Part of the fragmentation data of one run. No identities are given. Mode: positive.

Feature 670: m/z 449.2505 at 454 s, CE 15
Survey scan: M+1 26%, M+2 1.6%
157.0984 ... 9%
175.0196 ... 7%
187.1168 ... 9%
194.0721 ... 15%
225.1703 ... 10%
258.1520 ... 8%
276.1038 ... 7%
294.2379 ... 7%
340.2774 ... 9%
347.1530 ... 10%
410.2131 ... 8%
431.2386 ... 100%
432.2404 ... 44%
449.2502 ... 92%

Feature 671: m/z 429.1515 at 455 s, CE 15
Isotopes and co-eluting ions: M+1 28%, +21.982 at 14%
184.8903 ... 44%
234.0493 ... 44%
254.2467 ... 33%
257.0470 ... 33%
275.8527 ... 34%
291.1055 ... 39%
295.1894 ... 33%
307.2565 ... 31%
308.7928 ... 100%
343.0933 ... 31%
370.7023 ... 51%
385.2671 ... 61%
395.2861 ... 37%
414.3047 ... 64%

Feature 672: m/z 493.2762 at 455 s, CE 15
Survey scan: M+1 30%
165.1069 ... 35%
172.0858 ... 18%
189.7876 ... 24%
199.0161 ... 16%
230.0771 ... 16%
279.1319 ... 21%
342.8790 ... 16%
412.1812 ... 16%
417.2529 ... 23%
420.2059 ... 16%
435.2120 ... 34%
435.2728 ... 26%
475.2677 ... 100%
476.2716 ... 76%

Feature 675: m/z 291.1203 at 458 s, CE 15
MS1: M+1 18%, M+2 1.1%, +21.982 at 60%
106.0649 ... 54%
137.1035 ... 19%
167.0802 ... 20%
168.9243 ... 26%
175.1142 ... 21%
179.1045 ... 32%
187.9634 ... 72%
191.0743 ... 20%
195.1065 ... 29%
203.1619 ... 20%
209.0850 ... 100%
246.0248 ... 24%
251.1742 ... 40%
275.1624 ... 34%

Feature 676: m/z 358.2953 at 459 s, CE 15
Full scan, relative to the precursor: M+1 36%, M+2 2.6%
106.0715 ... 63%
135.1147 ... 46%
139.0450 ... 100%
147.1169 ... 96%
160.0853 ... 63%
162.9414 ... 71%
175.1109 ... 61%
194.7727 ... 48%
221.1390 ... 46%
244.8917 ... 48%
295.1406 ... 54%
297.1864 ... 48%
297.9322 ... 90%
340.2615 ... 54%

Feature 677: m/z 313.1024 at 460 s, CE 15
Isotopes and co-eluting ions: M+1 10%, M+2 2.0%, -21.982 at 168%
129.0636 ... 49%
130.0061 ... 100%
146.9731 ... 54%
147.0132 ... 62%
147.1160 ... 87%
148.9236 ... 87%
156.0470 ... 48%
183.1205 ... 59%
187.0801 ... 54%
209.1318 ... 95%
226.7788 ... 72%
243.9383 ... 77%
274.0968 ... 59%
298.2137 ... 67%

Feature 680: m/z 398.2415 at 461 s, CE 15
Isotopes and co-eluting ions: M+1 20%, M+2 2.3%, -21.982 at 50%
398.2416 ... 100%

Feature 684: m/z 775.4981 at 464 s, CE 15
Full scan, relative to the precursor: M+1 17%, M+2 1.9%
196.0750 ... 37%
231.0943 ... 49%
282.0702 ... 34%
312.0508 ... 32%
359.2320 ... 35%
398.2331 ... 100%
399.2391 ... 31%
426.8631 ... 75%
435.2125 ... 34%
453.1364 ... 38%
486.7719 ... 37%
509.9058 ... 35%
690.6851 ... 30%
758.3071 ... 30%

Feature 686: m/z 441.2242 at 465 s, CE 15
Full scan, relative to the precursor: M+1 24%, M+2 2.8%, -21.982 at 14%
102.9400 ... 14%
133.0927 ... 17%
174.1420 ... 13%
214.1234 ... 16%
239.1187 ... 13%
313.1779 ... 13%
329.6675 ... 14%
338.2285 ... 12%
372.4071 ... 12%
377.1305 ... 12%
380.3529 ... 13%
391.7598 ... 14%
405.9044 ... 22%
441.2244 ... 100%

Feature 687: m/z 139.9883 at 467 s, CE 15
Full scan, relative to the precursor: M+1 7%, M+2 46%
100.9577 ... 100%

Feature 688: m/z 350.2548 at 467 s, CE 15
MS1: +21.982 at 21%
105.0791 ... 94%
106.0648 ... 32%
123.9951 ... 45%
143.0866 ... 91%
171.1173 ... 100%
232.8593 ... 53%
256.0737 ... 40%
263.1065 ... 40%
267.1234 ... 55%
287.2744 ... 38%
311.0746 ... 42%
311.1261 ... 49%
323.1763 ... 42%
333.0619 ... 34%

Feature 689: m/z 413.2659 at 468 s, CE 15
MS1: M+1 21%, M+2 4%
133.1005 ... 50%
160.1175 ... 62%
161.1354 ... 45%
167.9934 ... 71%
171.9850 ... 45%
213.1617 ... 52%
223.1488 ... 48%
241.1847 ... 60%
288.9672 ... 100%
335.0912 ... 40%
349.1436 ... 55%
366.8491 ... 55%
371.1676 ... 60%
413.2643 ... 48%

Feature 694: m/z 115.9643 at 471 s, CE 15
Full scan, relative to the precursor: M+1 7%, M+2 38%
101.4853 ... 75%
104.4504 ... 100%
111.7366 ... 92%

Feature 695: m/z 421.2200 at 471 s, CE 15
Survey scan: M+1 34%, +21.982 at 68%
111.0455 ... 41%
122.0993 ... 78%
124.8997 ... 65%
153.9329 ... 86%
169.1003 ... 100%
178.9639 ... 38%
223.0333 ... 46%
236.8720 ... 57%
237.0133 ... 41%
263.1359 ... 43%
267.8454 ... 46%
270.2796 ... 51%
274.0745 ... 38%
351.1810 ... 89%

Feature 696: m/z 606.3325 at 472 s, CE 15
104.9939 ... 18%
186.0725 ... 11%
258.9040 ... 12%
310.1309 ... 12%
311.0932 ... 10%
335.1878 ... 14%
340.8663 ... 14%
357.1440 ... 10%
425.2878 ... 11%
428.7345 ... 11%
461.2367 ... 12%
513.7224 ... 30%
590.3212 ... 13%
606.3261 ... 100%

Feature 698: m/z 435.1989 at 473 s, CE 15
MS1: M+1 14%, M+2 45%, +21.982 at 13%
135.0265 ... 100%
198.8957 ... 66%
218.8789 ... 68%
249.0533 ... 86%
271.2374 ... 66%
306.8930 ... 69%
324.9884 ... 63%
331.8402 ... 66%
341.9052 ... 88%
371.1662 ... 80%
378.1109 ... 65%
386.0769 ... 72%
393.9360 ... 77%
411.6884 ... 91%

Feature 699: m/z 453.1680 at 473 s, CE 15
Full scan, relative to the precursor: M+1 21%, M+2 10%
112.0093 ... 100%
184.8880 ... 46%
215.1703 ... 46%
231.9221 ... 57%
251.9393 ... 52%
265.8817 ... 57%
335.1617 ... 96%
345.0435 ... 59%
371.1652 ... 48%
381.9970 ... 50%
387.0273 ... 50%
413.2709 ... 70%
416.4384 ... 52%
420.9181 ... 52%

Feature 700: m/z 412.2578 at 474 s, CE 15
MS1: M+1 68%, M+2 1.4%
178.9045 ... 8%
185.0136 ... 4%
188.9451 ... 6%
200.1559 ... 7%
230.8023 ... 5%
274.1777 ... 5%
277.2007 ... 7%
287.9942 ... 8%
301.2394 ... 8%
373.1635 ... 5%
380.2610 ... 6%
393.1530 ... 5%
401.9074 ... 9%
412.2560 ... 100%

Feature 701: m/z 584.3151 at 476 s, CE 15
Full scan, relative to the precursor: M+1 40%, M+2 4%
141.0552 ... 68%
144.0912 ... 70%
183.0672 ... 43%
237.2769 ... 48%
254.0699 ... 52%
295.0970 ... 57%
328.8538 ... 43%
407.1537 ... 75%
473.8633 ... 52%
500.6696 ... 48%
537.2718 ... 100%
550.6132 ... 41%
558.2808 ... 41%
584.3123 ... 91%

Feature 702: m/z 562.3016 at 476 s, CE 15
219.1733 ... 27%
297.1151 ... 29%
310.0923 ... 37%
372.8071 ... 47%
388.2602 ... 34%
389.2625 ... 53%
409.7298 ... 27%
431.0001 ... 44%
432.1580 ... 61%
462.0546 ... 27%
482.4765 ... 51%
520.2415 ... 37%
528.2574 ... 100%
536.1041 ... 26%

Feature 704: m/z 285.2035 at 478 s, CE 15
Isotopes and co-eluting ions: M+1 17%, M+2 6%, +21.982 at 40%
108.9739 ... 43%
121.0244 ... 57%
133.0834 ... 47%
161.9276 ... 41%
166.8791 ... 60%
200.8276 ... 49%
209.9818 ... 53%
218.0266 ... 44%
228.7701 ... 73%
233.2809 ... 63%
243.7631 ... 51%
264.0133 ... 50%
266.8769 ... 46%
285.2051 ... 100%

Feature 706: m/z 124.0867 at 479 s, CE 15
124.0874 ... 100%

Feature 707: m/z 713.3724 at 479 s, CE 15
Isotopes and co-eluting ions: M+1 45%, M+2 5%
152.0255 ... 25%
311.1280 ... 25%
314.9930 ... 28%
326.3141 ... 28%
364.9037 ... 42%
440.0887 ... 26%
495.2547 ... 43%
503.7802 ... 29%
537.0001 ... 29%
553.6300 ... 100%
643.1550 ... 34%
650.1606 ... 38%
653.1121 ... 36%
655.5729 ... 26%

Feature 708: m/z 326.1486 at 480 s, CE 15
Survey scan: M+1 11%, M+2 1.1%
115.9652 ... 41%
121.0905 ... 38%
141.0728 ... 60%
146.0243 ... 79%
167.0598 ... 100%
180.0922 ... 41%
200.8648 ... 45%
209.8701 ... 98%
211.8682 ... 41%
212.1181 ... 43%
216.8985 ... 49%
227.8881 ... 45%
282.2297 ... 52%
282.9719 ... 60%

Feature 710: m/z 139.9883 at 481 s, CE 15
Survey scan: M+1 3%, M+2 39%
107.5814 ... 100%
109.3514 ... 75%
110.4397 ... 73%
110.6788 ... 31%
110.6994 ... 35%
111.4019 ... 38%
111.6243 ... 35%
113.9700 ... 44%
123.2722 ... 56%
131.4050 ... 35%
133.9439 ... 31%
134.2573 ... 56%
136.1774 ... 54%
136.7036 ... 31%

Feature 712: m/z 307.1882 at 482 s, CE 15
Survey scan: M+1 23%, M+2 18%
121.0641 ... 30%
137.1069 ... 40%
147.0848 ... 77%
185.0580 ... 32%
209.8692 ... 33%
209.8748 ... 44%
214.2320 ... 45%
227.8781 ... 36%
236.0947 ... 32%
242.0197 ... 43%
263.1114 ... 100%
277.1768 ... 34%
278.9030 ... 38%
307.1859 ... 32%

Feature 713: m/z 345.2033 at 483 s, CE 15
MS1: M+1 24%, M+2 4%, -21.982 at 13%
107.9907 ... 43%
128.0627 ... 80%
187.1498 ... 74%
213.1469 ... 76%
216.1445 ... 39%
228.8954 ... 43%
241.8909 ... 85%
255.1307 ... 50%
258.1571 ... 91%
293.1091 ... 100%
300.8828 ... 46%
309.2348 ... 46%
314.1645 ... 57%
345.2050 ... 50%

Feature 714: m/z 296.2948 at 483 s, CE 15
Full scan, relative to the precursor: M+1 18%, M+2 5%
102.0893 ... 68%
149.9093 ... 44%
150.9091 ... 50%
153.9680 ... 65%
184.8868 ... 44%
185.0955 ... 100%
185.1292 ... 44%
187.1478 ... 76%
195.0653 ... 76%
195.0815 ... 97%
196.1198 ... 44%
213.9820 ... 56%
278.1801 ... 68%
280.2305 ... 53%

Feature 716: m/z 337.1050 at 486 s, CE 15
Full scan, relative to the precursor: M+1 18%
101.1400 ... 51%
113.0707 ... 55%
146.9712 ... 46%
199.1442 ... 49%
210.0808 ... 56%
256.8332 ... 54%
262.8261 ... 61%
264.2129 ... 70%
277.0809 ... 49%
286.9471 ... 45%
323.8185 ... 55%
324.7654 ... 100%
325.6962 ... 54%
330.1734 ... 59%

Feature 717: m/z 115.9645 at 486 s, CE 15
101.8787 ... 100%

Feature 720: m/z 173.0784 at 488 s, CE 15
119.0691 ... 64%
128.0529 ... 100%
133.0621 ... 80%
137.0944 ... 72%

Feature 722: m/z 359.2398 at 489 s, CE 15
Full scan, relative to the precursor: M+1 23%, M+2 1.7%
152.9798 ... 1%
153.9328 ... 3%
156.8561 ... 3%
187.0504 ... 2%
200.8707 ... 2%
242.8333 ... 2%
285.9355 ... 1%
293.6929 ... 2%
306.1997 ... 2%
309.8306 ... 2%
315.1968 ... 1%
349.2538 ... 2%
357.0400 ... 2%
359.2399 ... 100%

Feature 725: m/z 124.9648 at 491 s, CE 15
103.8060 ... 100%

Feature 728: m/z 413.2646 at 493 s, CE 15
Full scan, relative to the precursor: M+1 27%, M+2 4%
132.9083 ... 30%
165.0736 ... 100%
173.8910 ... 29%
209.9858 ... 30%
277.3202 ... 28%
282.2775 ... 30%
347.7573 ... 32%
351.0039 ... 36%
355.7782 ... 42%
367.2508 ... 33%
389.4614 ... 33%
391.7329 ... 32%
407.6979 ... 44%
410.6943 ... 38%

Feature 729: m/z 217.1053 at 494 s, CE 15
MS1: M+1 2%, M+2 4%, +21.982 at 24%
131.0854 ... 100%
133.8941 ... 59%
135.9311 ... 88%
147.1046 ... 63%
181.0878 ... 96%

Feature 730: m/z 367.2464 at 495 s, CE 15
124.0861 ... 56%
135.9271 ... 47%
159.0824 ... 50%
181.9702 ... 39%
183.0833 ... 39%
190.0957 ... 39%
222.9053 ... 64%
223.1114 ... 72%
238.9562 ... 55%
268.2603 ... 61%
278.0924 ... 52%
311.1823 ... 75%
327.2005 ... 100%
367.2412 ... 44%

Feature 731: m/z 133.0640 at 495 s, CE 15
126.9614 ... 100%

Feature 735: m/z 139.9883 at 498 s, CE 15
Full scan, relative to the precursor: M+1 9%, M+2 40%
132.9688 ... 100%
135.0051 ... 96%

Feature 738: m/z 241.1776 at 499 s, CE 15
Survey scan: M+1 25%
156.0960 ... 100%
200.1106 ... 41%
213.4363 ... 57%

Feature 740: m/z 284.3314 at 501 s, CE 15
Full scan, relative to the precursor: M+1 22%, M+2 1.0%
128.0648 ... 6%
132.1057 ... 5%
155.8204 ... 6%
157.0751 ... 6%
168.8128 ... 6%
185.1013 ... 6%
193.0731 ... 9%
215.8857 ... 9%
253.9789 ... 7%
261.9598 ... 9%
265.0293 ... 6%
268.2960 ... 9%
276.2876 ... 6%
284.3316 ... 100%

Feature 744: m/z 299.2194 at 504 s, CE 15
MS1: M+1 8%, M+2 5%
114.9720 ... 54%
172.1629 ... 34%
205.1806 ... 43%
206.1052 ... 100%
227.7675 ... 25%
255.0847 ... 32%

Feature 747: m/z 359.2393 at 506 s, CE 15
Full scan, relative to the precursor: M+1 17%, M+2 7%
103.0560 ... 13%
104.8618 ... 13%
119.0856 ... 43%
120.0871 ... 22%
128.9844 ... 7%
140.9579 ... 11%
214.7717 ... 7%
235.0767 ... 17%
260.8308 ... 8%
262.8361 ... 12%
267.8064 ... 8%
300.1144 ... 11%
341.2453 ... 9%
359.2427 ... 100%

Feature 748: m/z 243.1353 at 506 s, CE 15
103.0655 ... 81%
106.0414 ... 100%
115.9807 ... 62%
124.0739 ... 67%
134.9744 ... 56%
148.0882 ... 74%
162.0671 ... 59%
165.8016 ... 63%
165.8305 ... 70%
175.1493 ... 70%
185.0869 ... 56%
186.1181 ... 59%

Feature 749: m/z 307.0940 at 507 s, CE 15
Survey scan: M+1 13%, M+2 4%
120.0430 ... 46%
136.8629 ... 50%
153.1419 ... 39%
167.0401 ... 34%
167.1556 ... 59%
170.1844 ... 63%
181.1691 ... 39%
191.1444 ... 72%
200.1188 ... 100%
250.8821 ... 70%

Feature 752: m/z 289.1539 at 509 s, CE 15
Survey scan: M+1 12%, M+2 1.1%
130.9019 ... 56%
157.8924 ... 58%
203.9335 ... 51%
214.0016 ... 40%
215.2537 ... 47%
218.9705 ... 81%
230.7488 ... 55%
244.0182 ... 100%
247.0457 ... 88%
251.9931 ... 40%
258.2290 ... 45%
266.8766 ... 44%
286.0765 ... 41%
286.1091 ... 49%

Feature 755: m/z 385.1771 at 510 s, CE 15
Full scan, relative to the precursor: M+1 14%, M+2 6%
155.0829 ... 16%
188.1077 ... 17%
202.8861 ... 20%
211.1498 ... 20%
228.1139 ... 22%
297.2815 ... 61%
305.1411 ... 17%
316.1888 ... 18%
317.1440 ... 42%
333.2247 ... 60%
333.6510 ... 20%
353.8347 ... 19%
355.9890 ... 26%
385.1796 ... 100%

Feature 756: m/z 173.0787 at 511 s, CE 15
106.2792 ... 100%
129.0477 ... 41%
133.0646 ... 53%
142.3414 ... 76%
144.2598 ... 56%
163.5922 ... 44%

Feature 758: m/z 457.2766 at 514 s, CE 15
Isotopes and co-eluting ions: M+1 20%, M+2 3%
313.1611 ... 1%
457.2772 ... 100%

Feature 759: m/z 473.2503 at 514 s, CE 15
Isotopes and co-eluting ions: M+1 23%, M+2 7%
143.1204 ... 23%
145.1692 ... 30%
313.3105 ... 26%
315.1933 ... 34%
317.1049 ... 25%
335.2662 ... 55%
365.1427 ... 31%
379.7871 ... 23%
390.3245 ... 25%
419.2233 ... 26%
439.3470 ... 26%
451.3400 ... 23%
469.8420 ... 24%
473.2507 ... 100%

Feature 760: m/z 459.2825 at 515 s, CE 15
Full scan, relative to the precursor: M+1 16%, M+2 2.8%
141.8344 ... 38%
184.8917 ... 34%
256.8919 ... 29%
325.2125 ... 27%
328.0605 ... 34%
334.1549 ... 41%
353.8366 ... 27%
354.0984 ... 25%
367.9245 ... 35%
370.2548 ... 31%
391.9015 ... 100%
421.1967 ... 27%
457.6758 ... 61%
459.2764 ... 57%

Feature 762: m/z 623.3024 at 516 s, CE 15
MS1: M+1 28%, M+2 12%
132.9840 ... 58%
216.8383 ... 62%
362.7498 ... 45%
376.2010 ... 100%
454.2735 ... 49%
590.9792 ... 73%
592.3085 ... 56%
592.3190 ... 46%
593.3207 ... 95%
595.6923 ... 69%
596.3062 ... 76%
608.3622 ... 91%
614.0627 ... 62%
623.3015 ... 56%

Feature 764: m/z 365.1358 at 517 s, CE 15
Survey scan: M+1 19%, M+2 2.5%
186.8253 ... 2%
187.1055 ... 2%
188.0658 ... 1%
194.0947 ... 2%
232.8467 ... 2%
243.1007 ... 7%
287.2910 ... 2%
288.0015 ... 2%
303.2302 ... 1%
304.0262 ... 1%
324.9919 ... 2%
335.9658 ... 2%
353.3268 ... 1%
365.1355 ... 100%

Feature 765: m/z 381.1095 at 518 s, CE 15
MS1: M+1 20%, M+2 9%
132.9840 ... 60%
141.0753 ... 88%
145.1020 ... 76%
187.0724 ... 76%
187.1468 ... 100%
202.0185 ... 60%
203.0696 ... 67%
271.0272 ... 62%
273.1037 ... 71%
274.7858 ... 55%
304.0945 ... 52%
307.2624 ... 60%
342.1216 ... 55%
364.3503 ... 57%

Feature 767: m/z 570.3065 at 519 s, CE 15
177.1112 ... 38%
222.9074 ... 53%
255.2306 ... 61%
330.3223 ... 64%
352.2321 ... 70%
373.9741 ... 41%
385.1754 ... 36%
389.2150 ... 56%
464.7726 ... 47%
551.3263 ... 100%
556.0515 ... 52%
565.2112 ... 64%
567.2966 ... 43%
570.3097 ... 78%

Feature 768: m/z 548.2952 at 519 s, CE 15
112.0510 ... 36%
152.9987 ... 38%
177.1152 ... 28%
222.9063 ... 26%
237.2256 ... 28%
241.9691 ... 34%
397.2664 ... 29%
407.2036 ... 27%
418.3468 ... 56%
485.2681 ... 27%
507.2537 ... 36%
522.6309 ... 34%
532.6886 ... 26%
548.2975 ... 100%

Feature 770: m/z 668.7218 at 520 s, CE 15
147.0897 ... 3%
236.8047 ... 2%
375.8786 ... 3%
383.1270 ... 2%
419.2260 ... 3%
445.2895 ... 2%
476.6983 ... 3%
529.2927 ... 5%
622.1400 ... 2%
624.6885 ... 5%
640.3726 ... 2%
645.6928 ... 2%
646.0209 ... 2%
668.7222 ... 100%

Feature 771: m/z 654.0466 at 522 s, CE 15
356.3264 ... 4%
395.2445 ... 4%
404.8210 ... 5%
463.9269 ... 9%
559.9599 ... 4%
586.1245 ... 4%
595.3495 ... 9%
609.5063 ... 6%
610.0207 ... 21%
610.3601 ... 25%
610.6880 ... 7%
625.0124 ... 6%
627.7064 ... 4%
654.0427 ... 100%

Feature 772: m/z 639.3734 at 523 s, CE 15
331.1673 ... 3%
565.3365 ... 3%
580.5726 ... 7%
586.0137 ... 4%
595.3429 ... 3%
596.0110 ... 6%
596.6929 ... 5%
601.2435 ... 3%
615.6779 ... 4%
615.6927 ... 5%
616.0139 ... 4%
616.3374 ... 3%
620.3641 ... 3%
639.3715 ... 100%

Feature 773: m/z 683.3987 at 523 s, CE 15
356.7424 ... 6%
385.1768 ... 7%
469.8813 ... 8%
488.7727 ... 6%
512.5695 ... 7%
538.9647 ... 7%
586.1135 ... 7%
614.6655 ... 10%
624.7014 ... 9%
634.8865 ... 6%
654.8311 ... 9%
665.5305 ... 8%
677.4657 ... 16%
683.4052 ... 100%

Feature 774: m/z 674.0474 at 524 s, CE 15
158.0747 ... 34%
226.1361 ... 42%
253.1570 ... 29%
324.1454 ... 31%
429.3420 ... 42%
431.1135 ... 33%
508.7858 ... 35%
512.7820 ... 31%
513.6978 ... 40%
610.3594 ... 41%
639.8752 ... 41%
654.0168 ... 39%
654.3780 ... 88%
674.0569 ... 100%

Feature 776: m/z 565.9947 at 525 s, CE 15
113.0234 ... 1%
114.8789 ... 1%
177.9346 ... 1%
320.3530 ... 1%
361.0742 ... 1%
431.1952 ... 1%
437.1910 ... 1%
443.7496 ... 1%
480.2221 ... 1%
493.2650 ... 2%
521.8240 ... 2%
558.6939 ... 3%
560.8589 ... 1%
565.9945 ... 100%

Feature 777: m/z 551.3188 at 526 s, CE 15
229.1042 ... 2%
271.1513 ... 1%
375.1976 ... 2%
406.4330 ... 1%
410.7458 ... 1%
418.7202 ... 1%
453.8988 ... 2%
463.2614 ... 1%
482.1897 ... 1%
507.2707 ... 1%
509.2829 ... 1%
511.7245 ... 1%
521.3794 ... 1%
551.3189 ... 100%

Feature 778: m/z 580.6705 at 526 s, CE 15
229.1648 ... 4%
235.1331 ... 4%
318.3466 ... 5%
331.1678 ... 6%
331.6727 ... 6%
434.2001 ... 4%
437.2329 ... 4%
491.8503 ... 5%
493.2816 ... 4%
521.2518 ... 5%
526.4721 ... 8%
551.9963 ... 4%
559.9870 ... 7%
580.6678 ... 100%

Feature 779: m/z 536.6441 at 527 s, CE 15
197.0207 ... 1%
273.1328 ... 1%
351.0948 ... 1%
356.8396 ... 1%
361.1873 ... 1%
377.1947 ... 1%
408.9437 ... 1%
419.7202 ... 1%
476.7509 ... 1%
506.0732 ... 1%
513.1481 ... 1%
513.2126 ... 1%
529.7969 ... 1%
536.6432 ... 100%

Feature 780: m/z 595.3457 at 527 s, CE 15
133.0862 ... 7%
219.0658 ... 4%
240.9076 ... 5%
405.2130 ... 5%
463.7556 ... 5%
539.2827 ... 5%
539.3006 ... 6%
547.1342 ... 6%
548.2869 ... 5%
584.5737 ... 6%
590.7609 ... 6%
591.8107 ... 4%
595.3417 ... 93%
595.3531 ... 100%

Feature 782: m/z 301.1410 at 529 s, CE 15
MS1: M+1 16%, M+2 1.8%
117.9165 ... 17%
143.9961 ... 17%
145.0534 ... 23%
151.1085 ... 23%
171.8106 ... 18%
173.0836 ... 21%
193.1085 ... 17%
221.8544 ... 31%
240.2357 ... 20%
240.7374 ... 38%
264.0740 ... 19%
275.0663 ... 24%
279.3002 ... 19%
301.1427 ... 100%

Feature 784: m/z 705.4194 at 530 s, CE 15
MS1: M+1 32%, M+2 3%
309.1631 ... 1%
331.1722 ... 1%
336.6538 ... 1%
353.1834 ... 1%
416.4067 ... 1%
592.2444 ... 1%
608.9940 ... 1%
639.3831 ... 1%
662.3519 ... 1%
667.9210 ... 1%
678.8468 ... 1%
683.6495 ... 1%
686.9850 ... 1%
705.4196 ... 100%

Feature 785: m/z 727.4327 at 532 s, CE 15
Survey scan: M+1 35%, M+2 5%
419.2196 ... 2%
472.7467 ... 2%
506.8012 ... 4%
508.2829 ... 3%
596.3659 ... 2%
603.4985 ... 2%
619.5637 ... 2%
672.3839 ... 4%
683.4043 ... 3%
690.8169 ... 2%
696.2019 ... 3%
712.1296 ... 2%
718.3162 ... 3%
727.4336 ... 100%

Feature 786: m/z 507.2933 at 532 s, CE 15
136.0284 ... 15%
147.0671 ... 21%
224.8837 ... 12%
310.8849 ... 18%
315.1741 ... 22%
383.3002 ... 12%
385.1036 ... 12%
388.2926 ... 15%
421.2451 ... 16%
451.1035 ... 11%
465.3566 ... 12%
470.3251 ... 13%
504.5257 ... 13%
507.2934 ... 100%

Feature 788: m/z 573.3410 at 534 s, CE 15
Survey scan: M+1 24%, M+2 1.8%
193.0444 ... 2%
200.9575 ... 2%
345.8195 ... 2%
372.0386 ... 3%
419.2253 ... 2%
437.9456 ... 2%
454.9805 ... 1%
458.4458 ... 1%
484.2486 ... 2%
530.2913 ... 2%
534.1906 ... 1%
551.9819 ... 2%
557.1655 ... 2%
573.3425 ... 100%

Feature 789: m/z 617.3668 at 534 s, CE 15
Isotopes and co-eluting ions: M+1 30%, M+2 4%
189.1987 ... 4%
198.9366 ... 5%
325.0185 ... 3%
325.0873 ... 3%
333.3114 ... 3%
361.8228 ... 3%
445.4248 ... 4%
475.1325 ... 5%
509.2162 ... 6%
555.3076 ... 4%
562.2744 ... 4%
569.6430 ... 3%
607.7746 ... 3%
617.3668 ... 100%

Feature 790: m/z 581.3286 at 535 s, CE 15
174.9402 ... 31%
232.0884 ... 63%
236.9323 ... 23%
261.9043 ... 24%
277.7815 ... 25%
298.0184 ... 22%
331.1761 ... 24%
407.2083 ... 34%
422.1306 ... 25%
477.1732 ... 24%
551.8338 ... 22%
552.8301 ... 30%
561.0024 ... 39%
581.3266 ... 100%

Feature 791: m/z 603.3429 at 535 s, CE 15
156.0469 ... 22%
243.9788 ... 33%
312.7921 ... 20%
334.1868 ... 25%
336.8289 ... 38%
336.9670 ... 23%
341.0436 ... 27%
411.2625 ... 27%
462.8237 ... 24%
468.1240 ... 25%
481.2970 ... 22%
561.3129 ... 37%
592.2075 ... 27%
603.3416 ... 100%

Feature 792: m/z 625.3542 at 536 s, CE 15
184.8902 ... 15%
220.1506 ... 19%
258.8258 ... 13%
371.8260 ... 17%
374.9172 ... 19%
399.7413 ... 20%
493.6911 ... 15%
500.7552 ... 20%
529.8041 ... 22%
544.4549 ... 18%
554.8413 ... 13%
567.3132 ... 16%
570.3336 ... 19%
625.3549 ... 100%

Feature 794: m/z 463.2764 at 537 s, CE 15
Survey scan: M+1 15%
117.9473 ... 4%
122.8876 ... 5%
124.9170 ... 6%
245.2554 ... 4%
251.1985 ... 4%
287.1492 ... 5%
291.7601 ... 4%
302.8306 ... 5%
338.7348 ... 4%
376.4365 ... 4%
395.9425 ... 4%
408.7906 ... 4%
411.1207 ... 5%
463.2762 ... 100%

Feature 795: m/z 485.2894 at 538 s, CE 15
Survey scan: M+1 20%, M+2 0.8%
311.2941 ... 3%
315.1835 ... 3%
316.1897 ... 3%
340.1376 ... 3%
343.1296 ... 3%
350.1037 ... 3%
385.2769 ... 4%
428.3679 ... 3%
450.1767 ... 4%
456.2856 ... 5%
468.7621 ... 3%
473.7581 ... 3%
480.5027 ... 3%
485.2888 ... 100%

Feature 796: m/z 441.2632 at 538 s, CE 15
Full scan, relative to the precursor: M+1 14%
141.0551 ... 5%
148.9109 ... 3%
158.9986 ... 3%
224.0310 ... 3%
228.8159 ... 3%
255.7676 ... 3%
331.1791 ... 3%
351.2004 ... 3%
384.1248 ... 3%
385.1965 ... 5%
403.2239 ... 3%
419.2307 ... 4%
435.2358 ... 7%
441.2651 ... 100%

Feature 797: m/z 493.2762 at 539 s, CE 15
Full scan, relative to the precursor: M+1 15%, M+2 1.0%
168.0995 ... 39%
173.0802 ... 65%
301.2067 ... 72%
306.6686 ... 39%
324.0426 ... 50%
337.0610 ... 80%
369.2428 ... 67%
391.2008 ... 46%
412.1867 ... 78%
425.2398 ... 100%
435.2257 ... 98%
451.8314 ... 48%
451.8976 ... 48%
472.0166 ... 46%

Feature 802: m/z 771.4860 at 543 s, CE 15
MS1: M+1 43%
158.9702 ... 2%
331.2191 ... 2%
364.9253 ... 2%
452.7423 ... 2%
496.5410 ... 2%
538.4613 ... 2%
553.8561 ... 2%
650.0208 ... 2%
710.2007 ... 2%
719.8082 ... 2%
721.3143 ... 3%
741.9753 ... 2%
742.0961 ... 2%
771.4842 ... 100%

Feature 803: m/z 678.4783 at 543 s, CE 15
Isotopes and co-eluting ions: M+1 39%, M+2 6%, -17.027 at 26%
104.0620 ... 35%
121.0676 ... 51%
133.0864 ... 40%
213.1649 ... 33%
247.2055 ... 47%
362.1180 ... 32%
405.3343 ... 40%
439.4359 ... 53%
476.2324 ... 36%
515.7306 ... 31%
634.9266 ... 38%
646.3820 ... 35%
661.4519 ... 49%
678.4720 ... 100%

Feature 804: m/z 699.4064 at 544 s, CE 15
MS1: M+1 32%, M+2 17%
184.8902 ... 12%
223.0968 ... 20%
289.1855 ... 11%
369.7692 ... 12%
414.2640 ... 10%
451.7524 ... 10%
467.0096 ... 17%
530.4001 ... 19%
532.7114 ... 20%
648.8736 ... 13%
651.0344 ... 15%
671.8981 ... 15%
697.8580 ... 15%
699.3998 ... 100%

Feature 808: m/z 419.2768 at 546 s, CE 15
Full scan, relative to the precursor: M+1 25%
137.0445 ... 1%
171.0666 ... 3%
294.1454 ... 1%
311.6797 ... 1%
321.1420 ... 1%
333.1669 ... 5%
349.1330 ... 2%
361.3151 ... 2%
379.1740 ... 1%
393.6505 ... 2%
408.0557 ... 2%
415.0878 ... 1%
417.4935 ... 2%
419.2769 ... 100%

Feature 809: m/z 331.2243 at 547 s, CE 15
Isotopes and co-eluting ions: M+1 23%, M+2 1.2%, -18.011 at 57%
108.0435 ... 46%
116.8805 ... 19%
117.0707 ... 17%
120.0795 ... 40%
128.1050 ... 68%
128.9535 ... 17%
202.0714 ... 43%
213.1616 ... 17%
242.0176 ... 19%
260.1547 ... 19%
289.9417 ... 27%
317.2375 ... 24%
331.2195 ... 43%
331.2262 ... 100%

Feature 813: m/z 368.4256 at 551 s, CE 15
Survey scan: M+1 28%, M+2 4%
138.0558 ... 8%
164.8721 ... 14%
186.9083 ... 4%
236.2376 ... 4%
242.1132 ... 3%
282.2744 ... 4%
327.0772 ... 8%
328.0762 ... 6%
328.2564 ... 3%
340.1908 ... 6%
341.1183 ... 3%
368.4240 ... 100%

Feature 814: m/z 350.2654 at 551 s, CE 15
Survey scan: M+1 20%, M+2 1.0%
148.0863 ... 22%
212.2470 ... 24%
236.1662 ... 31%
252.1009 ... 35%
267.1131 ... 26%
277.8190 ... 26%
290.1584 ... 45%
304.2591 ... 99%
304.2657 ... 51%
309.2002 ... 92%
309.2087 ... 100%
311.1978 ... 22%
338.8476 ... 26%
350.2640 ... 45%

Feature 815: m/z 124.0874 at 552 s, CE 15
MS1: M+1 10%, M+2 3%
106.0670 ... 100%

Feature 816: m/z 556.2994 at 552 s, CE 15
116.0435 ... 54%
200.8645 ... 82%
219.8348 ... 44%
251.1280 ... 67%
253.0407 ... 72%
264.0600 ... 92%
274.8727 ... 49%
316.8250 ... 54%
372.2275 ... 56%
379.7867 ... 67%
399.1719 ... 49%
433.8644 ... 100%
448.2380 ... 46%
459.3512 ... 44%

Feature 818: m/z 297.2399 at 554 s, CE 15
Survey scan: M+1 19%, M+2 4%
121.1229 ... 32%
122.0265 ... 32%
124.9536 ... 32%
129.9070 ... 55%
156.0866 ... 35%
239.9515 ... 32%
240.8689 ... 28%
242.9214 ... 43%
251.8601 ... 33%
256.9347 ... 31%
257.0801 ... 30%
257.9117 ... 43%
267.1736 ... 61%
297.2367 ... 100%

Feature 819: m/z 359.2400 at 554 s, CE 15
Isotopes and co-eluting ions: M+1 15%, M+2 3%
149.0232 ... 4%
164.0816 ... 7%
202.1088 ... 8%
224.8811 ... 4%
237.7650 ... 10%
243.3035 ... 4%
257.0498 ... 5%
258.8687 ... 6%
271.1196 ... 4%
281.2577 ... 4%
321.4005 ... 5%
332.1903 ... 5%
346.0350 ... 4%
359.2395 ... 100%

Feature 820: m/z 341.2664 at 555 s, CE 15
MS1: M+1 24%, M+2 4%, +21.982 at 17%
110.1011 ... 3%
139.0752 ... 2%
166.9491 ... 4%
189.0590 ... 2%
193.1896 ... 10%
254.2496 ... 3%
255.3083 ... 4%
289.1262 ... 4%
301.1381 ... 2%
302.0780 ... 3%
310.2558 ... 2%
330.0903 ... 3%
337.6859 ... 6%
341.2659 ... 100%

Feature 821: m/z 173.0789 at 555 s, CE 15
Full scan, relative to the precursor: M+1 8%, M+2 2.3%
103.0545 ... 52%
105.0431 ... 35%
119.0607 ... 48%
130.0660 ... 93%
132.0806 ... 33%
133.0648 ... 41%
144.0802 ... 57%
157.0889 ... 100%

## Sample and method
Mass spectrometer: Waters SYNAPT G2-S
